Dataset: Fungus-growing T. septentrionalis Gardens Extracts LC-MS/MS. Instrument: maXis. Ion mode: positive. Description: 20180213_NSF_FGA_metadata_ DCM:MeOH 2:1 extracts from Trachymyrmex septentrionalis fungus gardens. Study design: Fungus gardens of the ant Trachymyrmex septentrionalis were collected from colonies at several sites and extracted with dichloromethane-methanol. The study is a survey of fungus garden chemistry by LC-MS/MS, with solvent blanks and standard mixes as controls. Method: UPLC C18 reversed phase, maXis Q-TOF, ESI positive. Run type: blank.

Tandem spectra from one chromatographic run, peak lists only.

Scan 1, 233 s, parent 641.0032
```
* [225.0421]=7
* [249.0464]=5
* [271.1550]=8
* [321.9996]=6
* [353.0113]=6
* [371.1724]=7
* [377.1486]=9
* [457.9845]=5
* [486.9865]=6
* [491.0664]=5
* [531.9916]=7
* [582.0189]=9
* [594.9941]=5
* [602.0172]=100
* [602.1393]=5
* [603.0276]=41
* [638.0354]=5
* [641.0039]=15
```

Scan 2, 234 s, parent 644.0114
```
* [168.0011]=15
* [295.0107]=14
* [308.8199]=14
* [309.9970]=16
* [373.9678]=15
* [385.9747]=17
* [394.9527]=13
* [411.0566]=15
* [455.9878]=17
* [479.9872]=16
* [513.9111]=15
* [518.0079]=16
* [582.0247]=28
* [583.0154]=25
* [602.0255]=96
* [619.9665]=16
* [637.9584]=16
* [644.0114]=100
```

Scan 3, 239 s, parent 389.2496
```
* [107.0508]=14
* [107.0864]=10
* [111.0791]=12
* [149.0196]=26
* [188.0758]=7
* [196.9615]=12
* [223.0702]=7
* [252.0962]=10
* [287.0131]=10
* [288.9943]=14
* [311.9351]=8
* [316.9430]=10
* [328.9641]=4
* [387.2681]=11
* [389.2491]=100
```

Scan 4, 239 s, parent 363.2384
```
* [115.0735]=100
* [129.0335]=16
* [172.9206]=22
* [178.8899]=11
* [183.0089]=14
* [230.0760]=12
* [231.1561]=14
* [232.0793]=6
* [241.0011]=15
* [249.9275]=12
* [271.0535]=13
* [282.2876]=17
* [327.2378]=10
* [336.9986]=13
* [345.2206]=9
* [345.2494]=15
```

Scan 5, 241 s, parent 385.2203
```
* [133.0114]=8
* [163.0741]=6
* [221.0751]=5
* [231.1624]=4
* [237.0849]=5
* [241.0482]=4
* [243.2054]=4
* [245.0663]=5
* [263.0909]=4
* [309.2141]=8
* [338.3441]=4
* [342.0215]=4
* [365.2656]=5
* [367.0240]=5
* [368.1894]=5
* [369.1937]=4
* [383.2018]=3
* [385.2195]=100
```

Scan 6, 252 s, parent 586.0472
```
* [210.9412]=19
* [222.9691]=12
* [223.9669]=12
* [227.0961]=12
* [287.9472]=13
* [296.0190]=13
* [299.0100]=12
* [327.1411]=17
* [343.9853]=12
* [348.0982]=15
* [382.1429]=18
* [414.9792]=14
* [475.9883]=16
* [502.1474]=14
* [525.0146]=13
* [536.9922]=15
* [558.0144]=100
* [586.0410]=35
```

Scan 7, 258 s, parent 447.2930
```
* [98.9851]=6
* [151.1104]=8
* [179.1082]=7
* [209.1318]=8
* [217.0817]=5
* [228.9924]=8
* [252.1260]=7
* [255.1714]=5
* [266.2584]=5
* [274.0900]=3
* [309.0991]=11
* [361.1532]=4
* [402.1718]=5
* [409.0978]=5
* [419.1760]=5
* [423.1840]=7
* [447.2930]=100
```

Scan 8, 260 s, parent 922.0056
```
* [187.1518]=14
* [242.1441]=11
* [301.1438]=27
* [336.9864]=10
* [397.9923]=9
* [401.9494]=12
* [476.8567]=13
* [549.5934]=10
* [554.6633]=11
* [623.0085]=13
* [715.9716]=13
* [727.0762]=10
* [729.3055]=10
* [733.0109]=8
* [736.0484]=10
* [755.9147]=14
* [762.9683]=9
* [922.0044]=100
```

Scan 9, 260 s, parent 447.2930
```
* [100.9898]=15
* [144.9904]=16
* [158.0751]=14
* [245.1413]=9
* [250.0230]=9
* [310.9437]=10
* [323.2220]=8
* [357.0955]=14
* [406.0969]=11
* [430.2094]=13
* [447.2968]=100
```

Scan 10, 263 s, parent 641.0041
```
* [206.8034]=10
* [311.1432]=9
* [318.9917]=10
* [352.0204]=8
* [356.1095]=8
* [433.9946]=12
* [441.0165]=8
* [455.9926]=12
* [500.9993]=8
* [546.0761]=10
* [562.3287]=8
* [601.9589]=18
* [602.0195]=100
* [603.0335]=14
* [604.0360]=8
* [619.9911]=8
* [638.2923]=9
* [640.9949]=26
```

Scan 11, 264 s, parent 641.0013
```
* [199.0466]=19
* [209.1233]=9
* [320.0021]=18
* [325.0061]=12
* [425.4819]=15
* [457.9762]=17
* [482.1924]=13
* [487.1265]=10
* [508.2767]=14
* [517.9789]=10
* [550.6679]=10
* [582.0295]=23
* [601.9739]=12
* [602.0293]=100
* [602.9592]=11
* [603.0253]=39
* [619.9523]=14
* [641.0104]=27
```

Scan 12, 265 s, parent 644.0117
```
* [107.0618]=19
* [142.0123]=19
* [185.0178]=21
* [187.0612]=19
* [209.1166]=47
* [266.1320]=22
* [341.1002]=15
* [359.2685]=21
* [466.1123]=16
* [475.1694]=20
* [518.0038]=22
* [531.9502]=15
* [562.0034]=15
* [582.0316]=52
* [602.0151]=100
* [641.0152]=17
* [641.4017]=16
* [644.0046]=53
```

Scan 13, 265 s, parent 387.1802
```
* [107.0500]=14
* [135.0799]=100
* [145.0675]=6
* [159.0410]=6
* [173.0322]=6
* [173.0966]=25
* [174.0987]=7
* [180.0888]=7
* [190.0100]=6
* [193.0213]=5
* [198.1027]=5
* [209.1166]=32
* [210.1206]=5
* [219.1121]=13
* [238.1362]=5
* [281.1000]=7
* [341.1225]=6
* [378.9667]=5
```

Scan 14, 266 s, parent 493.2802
```
* [107.0578]=12
* [112.9940]=11
* [135.0802]=99
* [143.0831]=11
* [173.0997]=6
* [191.1091]=18
* [209.1168]=100
* [210.1221]=12
* [235.0254]=9
* [239.0924]=8
* [257.0969]=5
* [261.0229]=8
* [273.0828]=6
* [283.1151]=5
* [298.9405]=8
* [325.2101]=8
* [353.0290]=4
* [427.1774]=8
```

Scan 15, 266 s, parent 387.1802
```
* [95.0480]=9
* [107.0408]=12
* [115.9615]=9
* [135.0798]=100
* [136.0850]=33
* [173.0984]=45
* [199.0351]=9
* [205.9949]=9
* [209.0516]=10
* [209.1184]=18
* [219.1054]=11
* [253.2027]=9
* [277.1472]=7
* [285.2197]=7
* [331.2057]=8
* [337.1321]=12
* [343.0316]=6
* [356.0700]=15
```

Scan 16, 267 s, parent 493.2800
```
* [96.0513]=12
* [135.0800]=100
* [136.0804]=12
* [173.1023]=12
* [180.0936]=5
* [209.1166]=67
* [210.1192]=15
* [214.8839]=5
* [265.0193]=6
* [300.9699]=6
* [324.2316]=6
* [341.0894]=6
* [385.1358]=7
* [389.2336]=9
* [395.9677]=6
* [436.2369]=8
* [449.0037]=9
* [491.0213]=7
```

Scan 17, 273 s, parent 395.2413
```
* [123.0433]=15
* [135.0786]=12
* [167.0370]=15
* [199.9617]=14
* [217.0847]=11
* [248.9724]=11
* [263.0778]=14
* [271.1349]=14
* [272.2734]=6
* [277.0768]=21
* [279.0977]=7
* [286.9561]=9
* [292.0141]=14
* [300.1283]=11
* [303.1176]=11
* [312.9814]=15
* [337.1977]=10
* [395.2405]=100
```

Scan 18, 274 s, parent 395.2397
```
* [123.0417]=17
* [186.0421]=13
* [202.9469]=15
* [227.2196]=5
* [241.0719]=14
* [279.0065]=5
* [279.9664]=17
* [280.0893]=12
* [295.0110]=21
* [352.2787]=11
* [374.9632]=14
* [393.2312]=13
* [395.2363]=100
```

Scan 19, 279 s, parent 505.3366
```
* [135.0278]=13
* [135.0813]=14
* [151.0099]=5
* [181.0416]=6
* [207.0304]=6
* [209.1200]=8
* [218.9348]=8
* [233.1326]=7
* [237.9538]=8
* [245.0993]=7
* [267.0023]=6
* [291.1462]=5
* [292.9849]=6
* [297.0386]=5
* [340.0588]=5
* [379.1494]=5
* [411.2529]=6
* [505.3355]=100
```

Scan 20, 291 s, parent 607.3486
```
* [107.0496]=19
* [115.0758]=15
* [135.0809]=87
* [137.0367]=14
* [147.1103]=14
* [173.0691]=17
* [173.0955]=35
* [175.1077]=21
* [178.1098]=14
* [209.0836]=13
* [209.1168]=100
* [221.0877]=12
* [222.0888]=12
* [259.0011]=15
* [307.1922]=12
* [323.1853]=15
* [339.1742]=16
* [482.9610]=12
```

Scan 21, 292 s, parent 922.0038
```
* [233.9675]=10
* [287.9237]=8
* [322.0387]=11
* [325.2233]=10
* [355.0902]=11
* [356.1108]=9
* [365.1493]=15
* [427.0094]=12
* [540.2357]=9
* [622.0148]=10
* [699.9940]=8
* [731.9803]=10
* [753.0074]=8
* [784.9135]=8
* [790.9615]=8
* [791.0070]=8
* [835.0301]=8
* [922.0032]=100
```

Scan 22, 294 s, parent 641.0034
```
* [213.0932]=16
* [254.1537]=20
* [263.0971]=12
* [331.1871]=12
* [361.1613]=12
* [395.2606]=15
* [464.9892]=10
* [475.9994]=13
* [486.0540]=10
* [520.0621]=12
* [538.9869]=12
* [548.9796]=13
* [601.9749]=11
* [602.0285]=100
* [603.0154]=21
* [621.0681]=12
* [638.3135]=11
* [640.9960]=11
```

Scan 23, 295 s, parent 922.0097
```
* [166.0481]=14
* [198.8695]=18
* [260.9967]=14
* [283.0862]=14
* [330.8715]=16
* [371.0813]=18
* [546.8481]=17
* [592.8528]=11
* [617.0461]=13
* [703.9463]=15
* [768.8293]=11
* [796.9878]=19
* [819.0075]=10
* [822.8727]=15
* [840.1002]=11
* [842.9375]=12
* [860.9413]=13
* [922.0208]=100
```

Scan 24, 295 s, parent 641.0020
```
* [98.9825]=30
* [111.0835]=46
* [179.0016]=31
* [320.1360]=30
* [341.1046]=27
* [346.8720]=29
* [415.9542]=28
* [425.0228]=43
* [438.2393]=30
* [461.0492]=41
* [486.9654]=27
* [505.1477]=28
* [518.0215]=40
* [553.0004]=33
* [602.0244]=100
* [603.0268]=44
* [603.5526]=31
* [641.0048]=30
```

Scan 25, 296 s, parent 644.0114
```
* [197.1169]=19
* [227.1701]=13
* [269.9702]=19
* [296.2631]=21
* [297.9847]=21
* [299.2627]=28
* [309.9892]=18
* [343.9989]=15
* [475.9860]=18
* [513.0141]=14
* [557.0419]=14
* [582.0409]=20
* [602.0257]=100
* [617.9724]=16
* [619.9691]=26
* [637.9628]=15
* [639.9764]=22
* [644.0068]=68
```

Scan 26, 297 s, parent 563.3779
```
* [129.0534]=16
* [152.8864]=15
* [168.0591]=5
* [281.1302]=11
* [342.0013]=13
* [378.0247]=7
* [389.9694]=8
* [406.0638]=14
* [435.9836]=15
* [467.1010]=12
* [471.0168]=15
* [491.1869]=16
* [537.9869]=10
* [563.3793]=100
```

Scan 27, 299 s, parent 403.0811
```
* [111.0801]=19
* [141.0680]=36
* [152.0583]=17
* [163.0162]=19
* [168.0607]=44
* [169.0640]=15
* [185.0603]=17
* [197.1232]=17
* [200.0334]=16
* [261.0785]=20
* [277.0807]=15
* [278.0812]=100
* [278.1487]=18
* [279.0873]=23
* [293.0617]=19
* [293.1053]=15
* [330.9007]=17
* [403.0818]=21
```

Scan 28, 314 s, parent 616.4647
```
* [247.9362]=50
* [248.9411]=42
* [269.9450]=33
* [287.9424]=37
* [311.9376]=28
* [313.1352]=30
* [329.9535]=39
* [332.0163]=39
* [336.1096]=35
* [401.2157]=43
* [415.1645]=34
* [456.0035]=35
* [477.9849]=29
* [510.9920]=29
* [528.9836]=34
* [538.5071]=35
* [540.0029]=100
* [558.0305]=53
```

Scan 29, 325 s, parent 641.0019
```
* [120.0777]=7
* [135.0917]=8
* [217.0074]=7
* [285.9612]=7
* [317.9985]=9
* [411.9986]=9
* [453.1831]=13
* [472.9449]=7
* [477.9930]=7
* [518.0595]=9
* [519.0851]=7
* [568.9642]=11
* [571.9630]=7
* [580.0431]=7
* [597.0562]=7
* [602.0229]=100
* [603.0403]=12
* [640.9958]=8
```

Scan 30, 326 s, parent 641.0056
```
* [163.1531]=24
* [308.9951]=32
* [335.0542]=29
* [336.9366]=23
* [339.2188]=27
* [375.1496]=22
* [389.0459]=21
* [445.0878]=26
* [472.9672]=23
* [493.0893]=22
* [515.0439]=24
* [520.9457]=24
* [525.1567]=23
* [538.0514]=23
* [542.8809]=21
* [599.0513]=24
* [602.0265]=100
* [625.0764]=30
```

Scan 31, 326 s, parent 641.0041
```
* [269.0644]=24
* [286.0848]=20
* [331.2239]=19
* [339.9629]=23
* [347.1494]=19
* [391.9712]=21
* [414.2735]=24
* [437.0585]=28
* [440.9962]=24
* [477.9948]=19
* [486.9990]=18
* [512.9755]=21
* [541.0216]=20
* [549.2687]=18
* [602.0217]=100
* [603.0373]=37
* [621.0247]=18
* [640.9973]=29
```

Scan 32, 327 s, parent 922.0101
```
* [155.0170]=15
* [260.0646]=13
* [267.0375]=10
* [269.1441]=11
* [278.7745]=12
* [284.0691]=13
* [297.0585]=14
* [308.9987]=11
* [315.1599]=10
* [324.8806]=16
* [378.9890]=14
* [644.0098]=11
* [659.9811]=10
* [664.4023]=9
* [697.9304]=9
* [833.0654]=9
* [845.0416]=9
* [922.0080]=100
```

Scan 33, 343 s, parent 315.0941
```
* [207.0042]=9
* [207.0345]=45
* [208.0334]=6
* [223.0616]=7
* [224.0657]=10
* [225.0446]=100
* [227.0231]=6
* [227.0546]=9
* [266.0118]=8
* [266.7670]=5
* [267.9970]=6
* [282.0660]=6
* [283.0482]=6
* [284.0272]=11
* [297.2574]=6
* [299.0611]=15
* [300.0669]=8
* [312.3189]=7
```

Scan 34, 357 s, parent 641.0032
```
* [173.0987]=17
* [190.0929]=11
* [252.1300]=19
* [297.1732]=13
* [312.8977]=14
* [315.0659]=16
* [315.1878]=12
* [387.2063]=14
* [421.2011]=14
* [457.0020]=14
* [535.0833]=16
* [555.7503]=12
* [599.9587]=15
* [602.0223]=100
* [603.0262]=13
* [626.9922]=13
* [639.3286]=18
* [640.9980]=11
```

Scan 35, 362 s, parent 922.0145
```
* [118.0005]=14
* [253.0718]=12
* [278.9372]=18
* [294.9984]=11
* [348.9560]=13
* [368.1103]=12
* [416.0482]=15
* [425.1530]=14
* [457.2360]=11
* [471.0580]=11
* [581.6594]=16
* [599.0138]=12
* [697.3022]=12
* [720.9327]=13
* [842.3168]=13
* [859.0789]=14
* [904.6171]=13
* [922.0201]=100
```

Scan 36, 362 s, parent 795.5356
```
* [373.1554]=63
* [407.0804]=65
* [419.2247]=73
* [492.3366]=62
* [496.0843]=68
* [513.0325]=65
* [518.0193]=100
* [553.8564]=63
* [602.0193]=57
* [665.0449]=69
* [671.0468]=47
* [673.0426]=73
* [684.9955]=55
* [710.9917]=83
* [713.9021]=47
* [729.9389]=54
* [755.0306]=50
* [775.0395]=55
```

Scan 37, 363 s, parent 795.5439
```
* [140.9449]=10
* [147.0429]=7
* [165.0037]=7
* [209.1205]=9
* [227.9454]=7
* [291.0465]=7
* [319.2242]=10
* [332.7728]=6
* [376.1316]=8
* [399.2368]=7
* [433.9574]=7
* [518.8340]=8
* [586.0820]=6
* [699.4121]=7
* [708.9313]=6
* [715.8948]=7
* [763.5642]=6
* [795.5437]=100
```

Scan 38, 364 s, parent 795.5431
```
* [175.0357]=10
* [178.0853]=8
* [267.1515]=11
* [289.1582]=9
* [296.9178]=9
* [353.0531]=7
* [389.0065]=9
* [540.0065]=8
* [575.4786]=10
* [653.0275]=12
* [671.0066]=8
* [689.3460]=8
* [711.9391]=10
* [713.8941]=12
* [713.9349]=10
* [753.0222]=11
* [763.0317]=8
* [795.5434]=100
```

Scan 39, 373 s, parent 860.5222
```
* [141.9990]=14
* [242.2773]=26
* [296.1942]=16
* [345.2424]=14
* [355.2029]=15
* [382.2655]=23
* [440.2501]=44
* [441.2529]=32
* [494.3130]=14
* [612.4052]=23
* [613.4218]=29
* [622.0295]=100
* [626.4268]=20
* [627.4367]=19
* [653.3592]=15
* [677.0854]=15
* [687.4288]=19
* [809.4189]=15
```

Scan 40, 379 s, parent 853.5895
```
* [255.1762]=11
* [263.2393]=11
* [413.0123]=9
* [478.7963]=10
* [481.7455]=8
* [514.7991]=9
* [551.3936]=10
* [568.6719]=9
* [572.4798]=10
* [697.3832]=12
* [728.0146]=12
* [751.0844]=12
* [767.0306]=18
* [809.0121]=9
* [829.8111]=10
* [838.6884]=11
* [851.5342]=13
* [853.5872]=100
```

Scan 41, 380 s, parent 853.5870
```
* [209.1257]=11
* [228.9098]=12
* [292.2326]=11
* [353.2888]=13
* [384.2126]=11
* [391.2206]=11
* [440.2486]=12
* [483.2384]=9
* [602.9784]=8
* [622.0520]=12
* [626.3075]=13
* [653.3497]=12
* [746.6455]=9
* [771.9936]=11
* [796.3290]=9
* [798.0371]=10
* [839.1039]=11
* [853.5873]=100
```

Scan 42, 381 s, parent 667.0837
```
* [245.9547]=2
* [401.8537]=2
* [413.9793]=2
* [455.9944]=3
* [476.9815]=2
* [520.3768]=2
* [540.0096]=12
* [559.0313]=2
* [622.0322]=100
* [622.3461]=3
* [622.5741]=2
* [623.0388]=12
* [624.0353]=2
```

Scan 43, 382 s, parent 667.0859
```
* [221.1164]=2
* [540.0024]=12
* [540.2653]=3
* [622.0281]=100
* [623.0292]=11
* [624.0363]=2
```

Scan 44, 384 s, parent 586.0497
```
* [206.1454]=13
* [206.9614]=14
* [290.9335]=11
* [332.9559]=13
* [350.0803]=14
* [350.9663]=18
* [373.9586]=14
* [375.1300]=16
* [387.0862]=17
* [394.1770]=11
* [413.9653]=14
* [475.9897]=19
* [486.9635]=13
* [541.1766]=11
* [544.9875]=16
* [558.0155]=100
* [559.0115]=12
* [586.0513]=18
```

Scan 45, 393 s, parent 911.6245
```
* [120.0809]=13
* [139.0378]=13
* [323.2227]=12
* [403.1972]=9
* [465.2904]=10
* [540.1602]=15
* [545.0762]=9
* [551.2529]=12
* [556.0701]=8
* [566.2202]=13
* [576.5101]=9
* [597.3912]=10
* [598.9979]=10
* [745.0271]=9
* [782.1487]=8
* [810.0640]=10
* [909.4378]=10
* [911.6259]=100
```

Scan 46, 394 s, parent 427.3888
```
* [105.0684]=10
* [136.9304]=4
* [225.1581]=6
* [239.1676]=6
* [268.3340]=9
* [293.1755]=5
* [315.2064]=5
* [321.1700]=7
* [321.8181]=4
* [324.3303]=100
* [325.3283]=22
* [326.3347]=5
* [340.2220]=6
* [361.9744]=6
* [364.1723]=6
* [367.0262]=5
* [389.2153]=6
* [423.1029]=6
```

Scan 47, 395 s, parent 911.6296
```
* [201.8967]=12
* [219.0949]=9
* [227.9002]=10
* [271.1522]=12
* [301.3079]=18
* [333.1789]=10
* [355.1401]=11
* [458.0171]=15
* [480.6655]=10
* [484.8916]=9
* [493.2058]=9
* [495.9913]=13
* [518.7409]=10
* [566.4988]=9
* [655.3391]=9
* [718.0781]=9
* [777.2902]=8
* [911.6224]=100
```

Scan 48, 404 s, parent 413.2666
```
* [144.9630]=19
* [159.0410]=24
* [173.0556]=29
* [223.1675]=11
* [243.9347]=10
* [256.0932]=15
* [285.1094]=12
* [294.9299]=13
* [313.2205]=6
* [319.2077]=10
* [329.1310]=8
* [341.2398]=10
* [373.8712]=7
* [410.4077]=12
* [413.2652]=100
```

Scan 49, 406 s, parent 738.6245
```
* [125.0603]=13
* [229.1635]=13
* [236.1470]=12
* [299.0201]=13
* [323.0839]=12
* [359.1345]=16
* [382.8328]=12
* [395.3127]=14
* [407.9982]=18
* [411.2167]=12
* [474.3468]=15
* [474.3803]=23
* [475.3829]=13
* [599.5027]=11
* [659.0236]=13
* [659.9843]=15
* [735.4409]=13
* [738.6165]=100
```

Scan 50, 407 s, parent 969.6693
```
* [176.0638]=10
* [312.9566]=7
* [326.1858]=10
* [373.2155]=11
* [393.8852]=9
* [408.1621]=14
* [493.9770]=8
* [526.6934]=9
* [549.4822]=8
* [554.9460]=8
* [557.4395]=10
* [704.6306]=8
* [799.0490]=7
* [832.4636]=11
* [853.1324]=8
* [882.4471]=9
* [966.1501]=8
* [969.6730]=100
```

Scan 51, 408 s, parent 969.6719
```
* [175.0192]=11
* [191.0657]=11
* [191.1146]=15
* [281.2698]=11
* [368.8506]=9
* [399.2055]=12
* [553.0987]=12
* [567.9403]=11
* [579.9761]=9
* [606.3548]=24
* [633.6887]=20
* [709.1111]=9
* [743.0103]=16
* [755.3217]=13
* [760.5572]=15
* [869.2588]=9
* [892.5326]=10
* [969.6655]=100
```

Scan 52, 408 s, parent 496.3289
```
* [258.2336]=10
* [262.2479]=5
* [307.1843]=9
* [335.3152]=8
* [339.9591]=6
* [359.2560]=5
* [375.9010]=5
* [425.1301]=7
* [429.2953]=11
* [444.8131]=6
* [458.9882]=4
* [479.2645]=7
* [493.4319]=8
* [494.5676]=17
* [496.3246]=100
```

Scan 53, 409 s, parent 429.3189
```
* [137.0048]=13
* [176.9532]=11
* [235.2177]=11
* [269.2301]=10
* [365.2277]=10
* [429.3233]=100
```

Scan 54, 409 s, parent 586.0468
```
* [147.0103]=13
* [153.1302]=18
* [207.1035]=23
* [227.1042]=13
* [290.0215]=22
* [297.1638]=21
* [321.2127]=17
* [338.2768]=15
* [351.9559]=16
* [394.0065]=13
* [409.1714]=18
* [411.9747]=18
* [435.0063]=16
* [462.1037]=16
* [496.8759]=13
* [538.0020]=13
* [558.0143]=100
* [558.0759]=14
```

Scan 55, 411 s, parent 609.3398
```
* [155.9553]=1
* [178.1273]=1
* [249.7372]=1
* [265.1777]=1
* [281.2537]=1
* [288.9464]=1
* [329.1922]=1
* [373.2204]=1
* [432.9111]=1
* [443.0068]=1
* [457.1925]=1
* [459.2743]=1
* [467.8351]=1
* [501.2602]=1
* [517.1033]=1
* [588.4713]=1
* [600.7460]=1
* [609.3408]=100
```

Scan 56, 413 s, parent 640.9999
```
* [114.1260]=96
* [137.0008]=100
* [152.9954]=86
* [183.1154]=75
* [184.0757]=55
* [209.1152]=48
* [240.9913]=78
* [265.1627]=64
* [299.0588]=49
* [308.9989]=49
* [337.0865]=66
* [350.2622]=73
* [386.1431]=50
* [437.0393]=62
* [556.2615]=69
* [585.0731]=49
* [602.0184]=59
* [603.1469]=55
```

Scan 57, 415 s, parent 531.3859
```
* [128.0218]=13
* [147.0121]=13
* [180.9867]=7
* [244.0408]=12
* [281.0416]=9
* [353.2506]=14
* [361.2257]=4
* [387.2495]=10
* [401.1765]=9
* [417.0193]=8
* [446.7627]=5
* [475.0863]=8
* [489.3105]=10
* [531.3856]=100
```

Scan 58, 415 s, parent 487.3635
```
* [105.0540]=5
* [177.9856]=10
* [191.0550]=6
* [212.9486]=9
* [227.9746]=8
* [249.1437]=6
* [283.1263]=9
* [384.9936]=9
* [399.9626]=7
* [405.1031]=7
* [407.3082]=6
* [420.2427]=7
* [420.2865]=8
* [443.1752]=8
* [446.2827]=6
* [467.1355]=5
* [485.4371]=7
* [487.3617]=100
```

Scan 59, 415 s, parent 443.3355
```
* [212.1387]=14
* [283.2908]=10
* [285.2097]=12
* [287.2038]=9
* [341.2252]=14
* [342.2393]=12
* [343.2026]=13
* [441.2296]=14
* [443.3300]=100
```

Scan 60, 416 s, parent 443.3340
```
* [121.0762]=11
* [131.0878]=12
* [150.9874]=13
* [157.0992]=13
* [190.9557]=8
* [272.1592]=11
* [280.0788]=6
* [282.1723]=7
* [289.2820]=8
* [374.0083]=6
* [377.1830]=9
* [385.1922]=9
* [405.1683]=10
* [438.0160]=6
* [440.3204]=9
* [443.3339]=100
```
